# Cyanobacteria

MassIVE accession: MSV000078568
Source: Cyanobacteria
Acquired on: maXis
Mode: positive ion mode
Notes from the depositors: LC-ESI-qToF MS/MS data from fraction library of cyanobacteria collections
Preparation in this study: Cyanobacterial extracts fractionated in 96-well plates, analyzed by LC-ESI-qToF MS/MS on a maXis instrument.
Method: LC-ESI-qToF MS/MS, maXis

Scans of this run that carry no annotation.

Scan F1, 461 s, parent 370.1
{51.8, 46} {63.4, 65} {71.7, 65} {96.5, 49} {163.3, 59} {171.0, 71} {221.1, 44} {222.1, 52} {232.1, 62} {257.5, 61} {278.1, 68} {281.1, 46} {281.1, 62} {284.2, 44} {292.2, 55} {293.1, 52} {308.1, 48} {310.1, 132} {310.9, 42} {311.1, 184} {313.1, 43} {324.1, 55} {326.2, 52} {327.1, 45} {327.6, 56} {329.2, 48} {338.1, 287} {339.1, 72} {340.1, 42} {354.1, 55} {367.2, 68} {368.2, 75} {369.7, 63} {370.1, 1000} {370.3, 53} {370.3, 72}

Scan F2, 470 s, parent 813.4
{117.6, 54} {153.5, 50} {159.0, 48} {185.0, 83} {203.1, 54} {210.1, 56} {223.1, 47} {233.2, 50} {249.1, 61} {301.1, 93} {307.1, 49} {315.1, 83} {328.9, 53} {332.1, 64} {345.3, 47} {357.2, 137} {358.1, 49} {375.2, 59} {386.2, 63} {391.2, 47} {429.2, 82} {445.2, 207} {465.0, 49} {469.2, 55} {483.2, 49} {517.2, 48} {525.3, 92} {528.3, 56} {599.3, 133} {600.4, 48} {625.4, 79} {674.3, 49} {727.7, 50} {741.4, 63} {813.5, 1000} {813.6, 69}

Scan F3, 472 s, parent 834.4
{67.5, 51} {220.1, 39} {226.9, 97} {230.1, 42} {268.1, 39} {315.2, 49} {320.9, 39} {329.2, 39} {357.2, 47} {376.9, 51} {430.9, 61} {452.2, 62} {522.6, 49} {564.9, 41} {565.1, 42} {567.3, 39} {576.3, 39} {634.9, 39} {650.4, 57} {651.4, 40} {661.0, 39} {675.8, 41} {692.4, 52} {696.8, 64} {709.4, 42} {716.7, 41} {717.4, 63} {717.5, 39} {718.4, 62} {735.4, 76} {790.5, 44} {792.0, 45} {831.1, 43} {831.6, 46} {834.1, 42} {834.5, 1000}

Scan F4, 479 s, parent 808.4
{111.1, 267} {161.1, 280} {201.1, 298} {213.1, 280} {243.1, 696} {277.9, 323} {279.1, 267} {313.1, 435} {323.1, 317} {325.2, 280} {327.2, 292} {334.2, 273} {400.4, 286} {413.1, 298} {436.3, 292} {443.2, 615} {467.3, 354} {469.2, 1000} {483.2, 273} {510.8, 267} {511.2, 484} {527.3, 273} {529.2, 714} {581.3, 404} {599.3, 633} {625.4, 267} {639.3, 435} {639.4, 286} {665.3, 416} {665.4, 590} {683.4, 733} {719.3, 391} {738.1, 267} {786.8, 323} {799.5, 280} {808.5, 335}

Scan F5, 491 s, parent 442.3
{152.6, 24} {159.7, 32} {164.0, 26} {177.1, 45} {177.2, 23} {198.1, 38} {218.1, 22} {227.0, 26} {230.0, 35} {232.0, 25} {265.9, 22} {272.9, 22} {279.3, 25} {290.9, 26} {329.7, 25} {345.8, 32} {348.6, 34} {355.1, 35} {362.9, 21} {367.3, 33} {371.2, 23} {372.2, 26} {373.1, 28} {378.9, 25} {393.2, 24} {401.2, 25} {404.1, 31} {406.2, 24} {412.3, 23} {413.3, 26} {418.9, 26} {425.5, 22} {439.2, 24} {442.3, 31} {442.3, 1000} {442.4, 59}

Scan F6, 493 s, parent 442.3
{135.1, 66} {142.0, 71} {145.6, 54} {177.1, 63} {209.1, 57} {216.1, 56} {225.3, 65} {229.1, 68} {236.9, 68} {257.1, 57} {310.2, 62} {319.2, 72} {319.4, 74} {333.1, 71} {369.6, 53} {371.2, 59} {384.2, 75} {388.1, 59} {388.3, 86} {396.9, 53} {403.9, 68} {408.3, 60} {410.3, 36} {442.1, 69} {442.3, 1000}

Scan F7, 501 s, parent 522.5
{227.0, 75} {270.3, 59} {280.9, 54} {319.1, 54} {322.1, 51} {397.7, 60} {409.2, 68} {426.0, 55} {474.9, 47} {485.3, 50} {493.8, 67} {516.4, 59} {519.3, 60} {520.4, 64} {522.6, 1000}

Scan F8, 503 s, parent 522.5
{127.9, 95} {216.1, 64} {270.3, 144} {322.9, 69} {335.2, 72} {344.2, 62} {361.0, 65} {370.9, 69} {371.2, 69} {388.9, 74} {433.9, 77} {439.2, 65} {487.5, 69} {499.6, 74} {519.3, 42} {519.8, 89} {520.5, 53} {522.6, 1000}

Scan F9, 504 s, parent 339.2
{97.4, 66} {103.0, 72} {136.0, 58} {247.1, 76} {254.9, 65} {259.2, 68} {292.9, 74} {314.5, 82} {318.0, 55} {321.1, 66} {329.2, 83} {337.1, 61} {337.2, 131} {339.2, 72} {339.3, 1000}

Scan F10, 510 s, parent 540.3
{133.1, 79} {179.0, 72} {202.0, 68} {227.0, 63} {242.8, 72} {268.1, 68} {269.1, 84} {288.9, 70} {292.9, 75} {298.3, 85} {344.3, 77} {344.9, 80} {350.9, 62} {354.9, 82} {366.9, 68} {367.3, 77} {394.6, 79} {400.8, 67} {405.9, 68} {417.6, 68} {424.9, 101} {458.9, 68} {469.9, 70} {472.9, 108} {484.1, 67} {510.0, 109} {512.6, 80} {519.3, 79} {529.9, 79} {532.3, 70} {536.6, 67} {537.8, 72} {537.9, 89} {538.3, 84} {538.7, 65} {540.4, 1000}

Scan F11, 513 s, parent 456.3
{118.5, 61} {177.2, 66} {235.1, 63} {241.9, 61} {250.1, 52} {334.2, 69} {352.3, 64} {357.8, 63} {385.3, 52} {386.8, 54} {393.3, 57} {399.0, 54} {413.3, 57} {414.3, 64} {415.2, 54} {425.3, 72} {426.3, 49} {430.2, 58} {456.3, 1000}

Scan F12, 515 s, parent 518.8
{78.5, 262} {133.1, 305} {187.1, 270} {216.0, 326} {226.9, 333} {246.1, 333} {270.3, 312} {271.3, 255} {358.2, 411} {404.7, 390} {415.2, 418} {440.3, 248} {475.2, 255} {483.1, 248} {515.4, 241} {515.4, 1000} {515.4, 248} {516.4, 702} {516.4, 426} {518.9, 560}

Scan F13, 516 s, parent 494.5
{203.1, 72} {220.9, 55} {228.1, 81} {283.2, 75} {292.2, 65} {292.9, 81} {295.2, 81} {306.9, 59} {333.2, 68} {356.0, 80} {373.2, 73} {416.3, 59} {424.9, 65} {428.1, 94} {435.2, 83} {444.2, 81} {449.2, 62} {463.2, 62} {464.3, 52} {492.4, 59} {492.5, 65} {494.6, 1000}

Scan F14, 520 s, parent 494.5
{140.1, 55} {157.0, 55} {163.1, 60} {184.0, 54} {227.0, 79} {242.3, 44} {259.1, 74} {288.9, 107} {290.0, 48} {301.2, 46} {313.2, 54} {424.2, 54} {427.2, 56} {451.2, 45} {460.3, 51} {477.2, 44} {492.6, 77} {494.6, 1000}

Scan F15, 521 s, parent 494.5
{123.4, 35} {200.2, 46} {220.9, 32} {222.9, 31} {226.9, 37} {229.1, 38} {255.1, 33} {265.2, 34} {270.3, 44} {271.3, 35} {288.9, 102} {310.8, 38} {363.7, 31} {363.8, 38} {381.2, 37} {396.9, 32} {400.3, 33} {404.0, 31} {405.3, 35} {419.2, 35} {424.9, 44} {425.1, 68} {427.7, 51} {429.1, 42} {430.9, 53} {432.2, 30} {432.4, 38} {437.2, 32} {442.4, 35} {443.7, 32} {444.5, 35} {453.3, 40} {468.3, 30} {489.3, 35} {491.3, 32} {494.6, 1000}

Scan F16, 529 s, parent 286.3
{85.4, 63} {94.7, 49} {95.1, 53} {101.7, 67} {102.1, 52} {109.1, 63} {111.5, 57} {113.7, 70} {115.1, 53} {122.1, 59} {140.1, 59} {150.1, 49} {150.2, 58} {153.1, 63} {164.2, 135} {171.1, 48} {177.1, 57} {182.8, 46} {199.0, 70} {220.9, 50} {244.1, 52} {247.2, 62} {248.2, 96} {266.2, 63} {266.3, 59} {268.3, 49} {284.3, 700} {286.2, 50} {286.2, 58} {286.3, 1000}

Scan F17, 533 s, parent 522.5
{149.9, 26} {187.0, 31} {202.1, 28} {214.9, 25} {242.7, 21} {251.9, 27} {263.9, 22} {270.3, 32} {282.3, 22} {283.2, 22} {285.3, 20} {289.4, 23} {294.9, 20} {300.1, 20} {306.5, 21} {310.3, 23} {321.9, 20} {362.9, 20} {399.9, 24} {436.4, 28} {455.0, 24} {456.3, 18} {461.4, 20} {473.8, 23} {488.3, 26} {493.3, 26} {496.3, 21} {499.4, 23} {507.5, 26} {519.3, 24} {519.7, 20} {520.6, 19} {522.3, 32} {522.5, 20} {522.6, 1000} {522.8, 20}

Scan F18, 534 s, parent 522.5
{170.2, 26} {208.1, 23} {225.2, 20} {238.8, 21} {243.9, 21} {252.9, 16} {253.1, 17} {288.9, 26} {297.1, 20} {315.8, 18} {321.0, 20} {334.8, 17} {348.8, 24} {365.2, 17} {384.2, 22} {416.0, 21} {420.0, 19} {443.2, 18} {456.3, 29} {482.5, 17} {489.8, 16} {519.2, 17} {519.4, 18} {519.6, 16} {520.0, 19} {520.3, 23} {520.6, 35} {520.8, 23} {522.5, 19} {522.6, 1000}

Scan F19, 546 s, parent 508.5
{138.3, 55} {159.0, 74} {184.9, 63} {188.2, 82} {216.9, 63} {226.9, 109} {251.2, 76} {253.9, 101} {255.3, 63} {257.3, 61} {262.1, 61} {288.9, 77} {289.9, 60} {302.9, 60} {304.9, 57} {306.2, 57} {306.9, 60} {338.1, 63} {372.2, 82} {374.2, 55} {427.3, 69} {429.3, 55} {443.1, 66} {453.2, 65} {459.3, 69} {466.3, 52} {474.2, 65} {474.6, 88} {489.4, 87} {490.3, 68} {505.8, 82} {506.2, 76} {506.2, 58} {506.6, 68} {508.4, 61} {508.6, 1000}

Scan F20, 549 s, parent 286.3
{62.6, 73} {83.7, 70} {91.0, 82} {95.1, 98} {128.2, 57} {150.0, 59} {155.1, 72} {164.2, 95} {173.1, 86} {179.8, 80} {201.2, 77} {202.0, 73} {216.9, 57} {220.9, 72} {227.0, 65} {227.9, 59} {230.9, 62} {235.9, 60} {255.1, 62} {275.2, 75} {281.6, 70} {284.3, 163} {284.3, 49} {286.3, 1000}

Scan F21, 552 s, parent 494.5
{50.3, 25} {159.7, 23} {170.9, 27} {195.0, 20} {221.4, 20} {227.0, 57} {268.8, 23} {270.3, 44} {288.9, 73} {289.9, 21} {326.2, 23} {332.5, 24} {357.1, 21} {357.2, 20} {362.9, 22} {385.2, 37} {399.8, 31} {407.1, 25} {424.9, 22} {426.1, 30} {430.9, 20} {433.8, 23} {442.0, 20} {450.5, 25} {459.8, 34} {460.3, 22} {460.8, 23} {491.2, 20} {491.3, 21} {492.3, 20} {492.4, 21} {492.5, 32} {494.1, 20} {494.5, 21} {494.6, 1000} {494.8, 22}

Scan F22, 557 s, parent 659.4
{86.2, 100} {110.5, 88} {227.0, 162} {233.2, 92} {235.1, 102} {271.9, 80} {272.7, 84} {283.3, 106} {352.9, 84} {371.2, 70} {379.3, 74} {382.8, 84} {393.2, 90} {422.9, 78} {424.9, 76} {438.2, 74} {442.9, 70} {456.8, 118} {495.3, 114} {497.8, 70} {522.6, 100} {524.8, 134} {524.9, 134} {535.9, 96} {561.5, 74} {592.8, 108} {638.8, 108} {646.1, 74} {654.9, 84} {655.3, 96} {657.4, 94} {659.1, 66} {659.4, 70} {659.5, 1000}

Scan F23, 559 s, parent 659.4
{159.0, 94} {179.1, 87} {206.1, 91} {214.7, 93} {220.9, 71} {226.9, 289} {235.1, 86} {252.9, 75} {275.3, 73} {294.9, 89} {297.2, 80} {303.1, 71} {320.9, 112} {323.9, 68} {327.9, 84} {384.3, 77} {414.4, 89} {442.9, 70} {450.8, 82} {453.2, 66} {456.8, 84} {478.8, 70} {499.3, 87} {521.3, 64} {541.9, 71} {554.8, 80} {569.4, 77} {592.8, 94} {618.1, 75} {622.0, 70} {634.9, 86} {656.6, 73} {657.4, 139} {659.1, 84} {659.4, 68} {659.5, 1000}

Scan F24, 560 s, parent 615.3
{132.1, 55} {159.0, 40} {184.9, 72} {227.0, 68} {233.1, 62} {274.9, 54} {307.9, 53} {328.9, 50} {336.1, 53} {368.9, 50} {407.9, 50} {413.9, 49} {415.9, 43} {417.3, 42} {433.8, 47} {474.1, 59} {498.3, 40} {533.3, 52} {572.1, 42} {573.1, 49} {580.4, 40} {582.3, 53} {584.9, 44} {597.5, 40} {611.9, 44} {613.4, 105} {613.4, 37} {615.3, 52} {615.4, 1000}

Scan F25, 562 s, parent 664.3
{140.0, 84} {157.0, 88} {177.1, 86} {226.9, 149} {242.9, 90} {251.1, 94} {252.9, 90} {287.2, 90} {288.9, 82} {335.1, 84} {346.9, 88} {356.9, 78} {371.2, 86} {395.2, 101} {430.9, 214} {458.9, 130} {461.1, 88} {517.0, 86} {523.5, 78} {524.8, 82} {525.8, 78} {544.8, 78} {599.8, 82} {609.4, 88} {661.4, 166} {662.0, 268} {662.3, 120} {662.4, 80} {662.4, 88} {662.4, 76} {662.7, 78} {662.7, 78} {663.9, 164} {664.3, 78} {664.4, 80} {664.4, 1000}

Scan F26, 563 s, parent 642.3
{186.0, 70} {213.1, 61} {227.0, 91} {242.9, 108} {277.1, 55} {277.2, 57} {286.3, 59} {288.9, 60} {301.2, 56} {308.9, 50} {315.0, 53} {343.1, 68} {362.9, 61} {363.3, 65} {371.2, 53} {425.3, 74} {436.8, 63} {438.2, 49} {440.9, 52} {462.3, 53} {496.3, 64} {502.9, 53} {515.9, 50} {523.6, 55} {572.8, 57} {597.4, 60} {632.0, 60} {639.9, 117} {640.5, 132} {640.6, 109} {641.9, 59} {642.1, 50} {642.2, 64} {642.4, 72} {642.4, 1000} {642.5, 55}

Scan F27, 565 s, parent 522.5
{182.9, 10} {214.7, 11} {227.0, 8} {270.3, 28} {271.3, 9} {283.2, 10} {288.9, 9} {311.3, 8} {323.1, 11} {331.2, 11} {356.2, 11} {369.0, 8} {372.2, 8} {388.9, 10} {429.3, 10} {437.2, 10} {445.7, 9} {446.4, 8} {454.8, 9} {470.9, 8} {475.9, 8} {485.9, 10} {505.7, 8} {508.1, 11} {512.9, 8} {519.4, 8} {520.0, 8} {520.3, 8} {520.5, 8} {520.6, 27} {522.2, 9} {522.3, 8} {522.4, 13} {522.5, 8} {522.6, 1000} {522.7, 14}

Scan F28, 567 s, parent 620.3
{153.1, 53} {156.1, 58} {159.0, 62} {184.9, 49} {226.9, 50} {229.0, 48} {263.0, 57} {263.1, 92} {294.9, 48} {299.2, 43} {310.2, 49} {314.2, 47} {336.9, 43} {424.3, 47} {430.9, 53} {438.7, 58} {461.0, 45} {465.1, 43} {484.3, 47} {488.9, 59} {522.6, 87} {533.5, 58} {543.4, 57} {554.4, 58} {555.4, 45} {609.4, 54} {609.9, 43} {610.9, 54} {617.4, 85} {617.9, 84} {618.4, 150} {619.9, 45} {620.3, 45} {620.4, 1000} {620.6, 65} {620.7, 77}

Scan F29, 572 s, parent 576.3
{149.1, 77} {218.9, 45} {227.0, 103} {353.0, 69} {357.1, 43} {371.2, 107} {372.2, 57} {391.2, 45} {428.7, 46} {439.2, 50} {440.9, 46} {442.9, 47} {457.4, 57} {474.8, 61} {515.8, 48} {526.5, 62} {536.4, 46} {573.4, 42} {573.6, 45} {573.9, 53} {574.4, 57} {574.4, 52} {576.4, 1000} {576.5, 50} {576.5, 62}

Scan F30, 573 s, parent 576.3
{144.1, 42} {145.7, 31} {188.1, 34} {190.9, 34} {201.0, 35} {227.0, 92} {233.1, 35} {243.2, 39} {252.9, 34} {292.2, 45} {300.2, 31} {306.9, 76} {374.9, 44} {413.3, 33} {430.9, 34} {439.1, 31} {439.3, 40} {440.8, 33} {442.9, 46} {448.8, 33} {507.3, 34} {510.8, 33} {531.8, 34} {540.4, 37} {549.8, 35} {556.3, 35} {573.4, 89} {573.5, 34} {573.9, 40} {574.0, 36} {574.4, 34} {574.4, 50} {574.4, 35} {575.9, 39} {576.4, 1000} {576.6, 37}

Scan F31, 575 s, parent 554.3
{133.1, 52} {188.1, 42} {201.1, 45} {216.9, 72} {225.0, 57} {227.0, 39} {232.1, 55} {257.9, 39} {264.9, 42} {265.2, 47} {277.2, 63} {282.7, 49} {336.9, 40} {362.9, 44} {364.2, 44} {372.9, 41} {403.3, 48} {418.9, 46} {418.9, 49} {431.9, 43} {463.3, 40} {495.7, 45} {504.8, 39} {518.3, 40} {519.3, 50} {525.3, 66} {543.4, 93} {543.9, 79} {551.6, 73} {551.9, 50} {551.9, 48} {552.4, 46} {552.4, 62} {553.9, 153} {554.4, 1000} {554.5, 44}

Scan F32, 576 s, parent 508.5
{110.1, 31} {159.0, 55} {173.2, 38} {181.1, 26} {184.9, 31} {227.0, 84} {233.2, 38} {295.1, 33} {306.9, 34} {337.2, 34} {342.2, 31} {351.2, 28} {371.2, 55} {372.2, 29} {382.9, 34} {390.0, 31} {390.7, 34} {395.9, 32} {413.3, 27} {423.8, 35} {432.2, 39} {437.2, 31} {442.8, 28} {442.9, 31} {446.4, 38} {454.8, 34} {487.3, 35} {487.7, 35} {501.5, 31} {505.3, 31} {505.3, 27} {506.6, 68} {508.3, 39} {508.4, 27} {508.6, 1000} {508.7, 31}

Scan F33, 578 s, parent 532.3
{125.1, 60} {175.1, 79} {227.2, 60} {254.6, 79} {277.2, 65} {288.9, 65} {294.7, 64} {329.2, 62} {331.2, 59} {380.3, 59} {395.3, 62} {400.3, 80} {419.1, 60} {438.7, 64} {452.8, 64} {463.3, 59} {471.3, 60} {521.4, 50} {521.9, 85} {528.4, 75} {529.4, 50} {529.4, 97} {529.9, 69} {530.1, 62} {530.5, 62} {532.0, 72} {532.4, 1000} {532.4, 69}

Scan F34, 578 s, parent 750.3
{92.2, 92} {210.1, 77} {216.2, 94} {226.9, 77} {227.0, 185} {260.8, 75} {264.9, 85} {266.0, 79} {288.9, 88} {314.8, 98} {329.3, 77} {345.0, 73} {361.1, 75} {362.9, 75} {450.1, 73} {465.3, 73} {509.6, 73} {589.4, 92} {653.3, 67} {654.1, 98} {659.3, 94} {693.3, 75} {694.8, 81} {695.3, 67} {706.1, 83} {709.4, 960} {710.4, 727} {711.4, 1000} {711.6, 83} {712.4, 190} {747.9, 65} {750.4, 77} {750.4, 100} {750.5, 73}

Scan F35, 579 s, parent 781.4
{135.1, 19} {169.0, 20} {198.0, 22} {227.0, 30} {237.2, 19} {302.1, 19} {315.1, 93} {331.1, 19} {357.2, 49} {358.2, 23} {373.0, 21} {373.3, 21} {385.1, 18} {395.2, 20} {429.2, 29} {431.3, 35} {432.3, 34} {457.2, 25} {483.2, 21} {495.3, 82} {496.3, 30} {509.3, 42} {511.2, 34} {526.3, 29} {539.3, 26} {567.3, 233} {568.3, 135} {569.3, 48} {586.3, 19} {609.4, 39} {610.4, 22} {627.4, 19} {763.5, 61} {764.5, 25} {781.5, 1000} {781.7, 21}

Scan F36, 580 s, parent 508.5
{63.2, 53} {116.1, 46} {144.1, 75} {159.0, 47} {193.1, 45} {210.6, 54} {232.1, 52} {254.1, 61} {254.3, 44} {256.3, 36} {256.9, 53} {257.3, 56} {263.1, 54} {270.3, 82} {277.7, 57} {284.3, 61} {303.1, 44} {308.9, 47} {310.8, 52} {315.2, 57} {322.8, 44} {329.2, 57} {357.2, 47} {427.3, 61} {443.2, 46} {453.7, 57} {460.8, 52} {500.3, 44} {505.3, 45} {508.3, 74} {508.6, 1000} {508.7, 53}

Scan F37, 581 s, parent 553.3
{140.5, 72} {164.7, 60} {270.3, 56} {276.2, 56} {288.9, 52} {390.3, 52} {391.2, 51} {416.9, 47} {420.9, 48} {441.3, 56} {452.3, 50} {493.6, 59} {510.4, 68} {518.3, 47} {535.2, 50} {543.9, 59} {548.0, 58} {550.6, 68} {551.4, 58} {551.4, 98} {551.6, 106} {553.4, 1000} {553.5, 70}

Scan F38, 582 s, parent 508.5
{184.9, 38} {210.1, 45} {235.0, 29} {235.1, 25} {247.0, 36} {252.2, 30} {270.3, 34} {271.2, 37} {272.3, 25} {288.9, 32} {303.8, 26} {327.1, 28} {329.2, 29} {333.2, 26} {344.1, 25} {368.2, 28} {395.0, 30} {395.9, 28} {442.9, 31} {461.2, 30} {466.6, 33} {478.5, 42} {489.4, 25} {499.9, 32} {506.3, 26} {506.4, 32} {506.5, 29} {506.5, 22} {508.4, 24} {508.5, 21} {508.6, 1000} {508.9, 21}

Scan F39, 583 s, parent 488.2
{149.1, 79} {199.6, 94} {216.9, 70} {227.0, 172} {254.1, 106} {283.2, 94} {323.2, 74} {351.2, 100} {413.2, 81} {419.2, 96} {419.2, 96} {423.1, 89} {427.2, 64} {452.3, 96} {477.3, 128} {477.8, 100} {485.3, 119} {485.4, 243} {486.3, 113} {486.4, 123} {486.5, 85} {488.3, 1000}

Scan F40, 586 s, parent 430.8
{91.0, 77} {109.1, 77} {123.4, 78} {134.0, 71} {135.1, 80} {157.0, 78} {159.0, 80} {159.7, 80} {165.1, 70} {171.0, 77} {220.0, 87} {227.0, 1000} {228.0, 70} {232.0, 80} {233.0, 92} {233.4, 102} {241.6, 112} {276.2, 73} {291.1, 90} {311.3, 88} {312.3, 83} {318.9, 80} {320.3, 73} {321.2, 122} {325.1, 75} {327.3, 71} {330.2, 75} {337.6, 77} {346.2, 78} {349.3, 179} {362.1, 77} {362.9, 126} {389.2, 71} {428.3, 73} {429.2, 85} {429.3, 85}
